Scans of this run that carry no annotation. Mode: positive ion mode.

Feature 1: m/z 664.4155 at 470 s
# mass	Relative intensity
184.076	100
104.117	15
117.840	14
331.266	14
209.078	13
323.208	13
211.213	13
365.206	13
211.977	12
280.161	12

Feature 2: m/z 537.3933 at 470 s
# mass	Relative intensity
537.392	100
184.074	11
369.193	7
102.977	6
457.126	6
224.017	5
103.047	5
393.301	5
298.251	5
235.133	5

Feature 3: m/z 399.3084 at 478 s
# mass	Relative intensity
399.307	100
263.260	15
131.092	14
85.112	14
237.137	14
211.044	13
337.315	12
167.108	11
217.110	11
114.082	10

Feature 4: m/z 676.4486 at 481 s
# mass	Relative intensity
184.076	100
125.006	14
185.082	13
321.238	13
377.276	12
260.926	10
235.166	10
309.260	10
168.934	10
311.252	10

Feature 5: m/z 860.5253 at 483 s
# mass	Relative intensity
184.076	100
537.390	34
860.528	28
345.235	18
538.398	17
347.253	15
497.333	12
328.162	12
87.050	12
104.115	11

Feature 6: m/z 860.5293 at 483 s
# mass	Relative intensity
184.078	100
860.530	39
537.394	31
538.388	18
663.504	16
82.956	16
184.113	15
744.439	15
347.249	13
125.099	13

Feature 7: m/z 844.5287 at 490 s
# mass	Relative intensity
184.076	100
437.132	14
810.493	14
342.305	13
487.137	13
844.521	13
250.262	12
329.166	12
796.378	12
175.120	12

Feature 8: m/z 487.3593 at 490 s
# mass	Relative intensity
487.360	100
175.107	12
223.099	10
147.901	10
269.123	9
415.294	9
123.153	9
142.951	9
188.962	9
303.340	9

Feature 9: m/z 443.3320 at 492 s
# mass	Relative intensity
443.336	100
160.058	14
184.079	14
329.276	14
91.069	13
211.983	12
440.359	11
97.107	11
179.118	10
274.125	10

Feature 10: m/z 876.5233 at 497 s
# mass	Relative intensity
184.077	100
537.393	25
539.388	19
186.087	17
706.461	16
876.523	15
734.437	14
129.077	14
164.938	13
360.993	12

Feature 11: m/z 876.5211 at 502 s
# mass	Relative intensity
184.077	100
537.399	31
361.272	14
858.518	12
539.402	12
660.425	11
359.250	11
489.306	10
873.606	10
135.142	10

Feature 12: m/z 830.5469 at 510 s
# mass	Relative intensity
184.076	100
185.081	26
828.536	15
537.391	14
830.540	12
67.902	11
214.093	10
671.494	10
269.159	9
227.134	9

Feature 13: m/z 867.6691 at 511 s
# mass	Relative intensity
537.395	100
538.397	33
184.074	15
539.403	10
323.154	6
350.270	6
542.377	5
540.402	5
685.448	4
146.986	4

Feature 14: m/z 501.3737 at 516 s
# mass	Relative intensity
501.374	100
123.089	15
181.019	12
333.212	11
351.199	11
457.279	10
481.009	10
275.235	10
441.289	10
423.181	9

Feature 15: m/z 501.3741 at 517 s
# mass	Relative intensity
501.376	100
285.043	16
101.079	15
333.085	14
142.956	14
221.114	14
154.939	14
457.322	14
149.136	13
163.019	12

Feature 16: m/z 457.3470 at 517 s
# mass	Relative intensity
457.346	100
135.121	12
188.116	11
263.108	11
367.061	11
264.858	11
121.108	10
227.185	10
200.201	10
165.053	9

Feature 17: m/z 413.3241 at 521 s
# mass	Relative intensity
413.321	100
131.092	13
135.123	13
123.118	12
379.326	12
355.178	11
93.077	10
411.188	10
142.975	9
153.126	9

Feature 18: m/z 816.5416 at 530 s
# mass	Relative intensity
184.076	100
537.394	36
185.077	17
538.396	14
676.500	11
812.539	8
142.061	8
146.107	8
639.489	7
215.146	7

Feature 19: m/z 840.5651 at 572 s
# mass	Relative intensity
184.077	100
837.557	19
840.576	17
838.565	16
574.857	12
184.129	11
423.295	11
361.325	11
253.267	11
777.482	11

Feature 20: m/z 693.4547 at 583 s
# mass	Relative intensity
693.449	100
691.446	22
211.093	18
287.127	17
193.113	15
506.355	14
121.108	13
505.373	13
167.097	13
341.315	13

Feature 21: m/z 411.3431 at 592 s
# mass	Relative intensity
411.344	100
301.141	12
393.293	8
149.141	7
250.258	6
95.098	6
123.121	6
142.099	6
202.192	5
147.121	5

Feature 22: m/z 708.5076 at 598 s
# mass	Relative intensity
184.076	100
607.387	60
551.328	58
663.453	43
496.263	35
664.455	25
608.382	22
125.008	19
495.268	19
552.328	19

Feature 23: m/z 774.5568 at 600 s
# mass	Relative intensity
184.076	100
184.113	19
756.554	12
633.510	10
389.246	8
131.043	8
757.550	7
174.876	7
758.559	7
457.274	6

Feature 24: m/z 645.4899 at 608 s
# mass	Relative intensity
645.490	100
184.887	17
581.717	16
311.347	14
333.216	14
575.921	14
339.028	14
72.943	14
365.102	13
543.549	13

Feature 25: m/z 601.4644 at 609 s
# mass	Relative intensity
601.462	100
159.029	11
432.043	10
279.151	10
489.196	9
275.793	9
373.234	8
436.256	8
205.111	8
207.097	8

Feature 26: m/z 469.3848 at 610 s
# mass	Relative intensity
469.386	100
440.651	4
175.152	3
311.133	3
179.104	3
467.362	3
135.126	3
241.757	3
459.713	3
226.221	3

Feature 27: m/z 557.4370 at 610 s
# mass	Relative intensity
557.443	100
430.503	9
114.120	9
139.080	8
508.329	8
411.196	8
434.157	8
519.232	8
184.890	7
283.715	7

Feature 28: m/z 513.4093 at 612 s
# mass	Relative intensity
513.409	100
178.998	11
413.276	10
371.178	10
471.910	9
109.112	9
397.217	9
445.752	9
371.152	8
95.057	8

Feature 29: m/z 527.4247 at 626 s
# mass	Relative intensity
527.427	100
355.114	9
519.128	8
217.077	8
358.154	8
107.969	7
174.101	7
140.073	7
187.843	7
343.213	7

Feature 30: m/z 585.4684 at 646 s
# mass	Relative intensity
585.468	100
583.441	11
184.891	7
282.280	7
279.157	6
190.097	6
416.189	6
69.920	6
138.113	6
431.205	6

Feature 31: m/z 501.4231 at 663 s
# mass	Relative intensity
501.425	100
184.996	93
348.173	71
233.153	70
373.172	67
217.049	65
374.132	64
111.051	63
331.128	63
90.985	60

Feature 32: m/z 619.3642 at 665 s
# mass	Relative intensity
619.360	100
616.581	29
313.177	28
254.288	25
150.086	21
177.016	19
510.998	19
553.405	19
247.214	19
328.925	19

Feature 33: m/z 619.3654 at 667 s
# mass	Relative intensity
619.363	100
617.412	25
148.983	21
282.314	21
292.229	20
617.572	20
342.782	17
112.129	17
468.517	17
419.154	16

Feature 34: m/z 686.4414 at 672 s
# mass	Relative intensity
686.435	100
615.535	95
261.167	90
371.201	89
430.293	89
132.995	87
338.107	86
481.812	85
165.935	83
233.044	83

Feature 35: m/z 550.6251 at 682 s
# mass	Relative intensity
550.624	100
313.176	18
433.056	14
117.098	13
143.943	13
177.116	13
233.068	13
385.179	13
316.203	13
226.978	12

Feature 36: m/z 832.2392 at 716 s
# mass	Relative intensity
355.068	100
356.069	38
239.096	34
415.036	33
299.057	29
300.060	27
357.068	27
359.037	19
73.057	18
302.062	18

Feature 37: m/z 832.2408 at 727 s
# mass	Relative intensity
355.069	100
299.061	52
221.088	37
356.070	36
239.095	35
489.053	30
281.052	29
149.046	28
359.024	26
430.094	26

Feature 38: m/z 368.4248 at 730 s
# mass	Relative intensity
368.422	100
324.322	24
163.006	20
325.334	13
149.134	13
156.144	12
209.079	11
325.206	11
335.164	11
284.812	11

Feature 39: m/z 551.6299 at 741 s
# mass	Relative intensity
551.628	100
321.196	34
156.139	34
367.187	33
321.224	32
298.349	32
426.028	32
260.965	31
471.311	30
90.984	30

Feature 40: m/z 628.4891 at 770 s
# mass	Relative intensity
560.501	100
561.502	59
302.973	12
546.362	10
137.064	10
411.060	9
227.206	9
560.578	9
423.215	9
398.268	8

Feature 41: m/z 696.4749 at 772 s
# mass	Relative intensity
560.502	100
561.508	18
559.340	17
394.460	15
189.999	15
271.040	14
196.910	13
639.449	13
323.058	13
429.304	13

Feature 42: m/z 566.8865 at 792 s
# mass	Relative intensity
226.952	100
158.968	27
90.984	22
218.927	12
559.293	10
186.049	10
312.326	10
371.161	9
132.997	9
228.036	9

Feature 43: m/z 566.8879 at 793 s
# mass	Relative intensity
226.953	100
158.969	57
90.984	25
227.956	17
184.886	13
283.267	11
112.964	9
262.251	9
229.013	8
119.056	8

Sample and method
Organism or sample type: Mus musculus
MS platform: maXis
Study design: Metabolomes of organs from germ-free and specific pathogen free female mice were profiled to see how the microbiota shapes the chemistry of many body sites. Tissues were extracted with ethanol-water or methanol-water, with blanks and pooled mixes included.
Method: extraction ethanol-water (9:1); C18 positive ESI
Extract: ethanol-water (9:1)
Health: healthy
Genotype: germ free
Sex: female
Dataset: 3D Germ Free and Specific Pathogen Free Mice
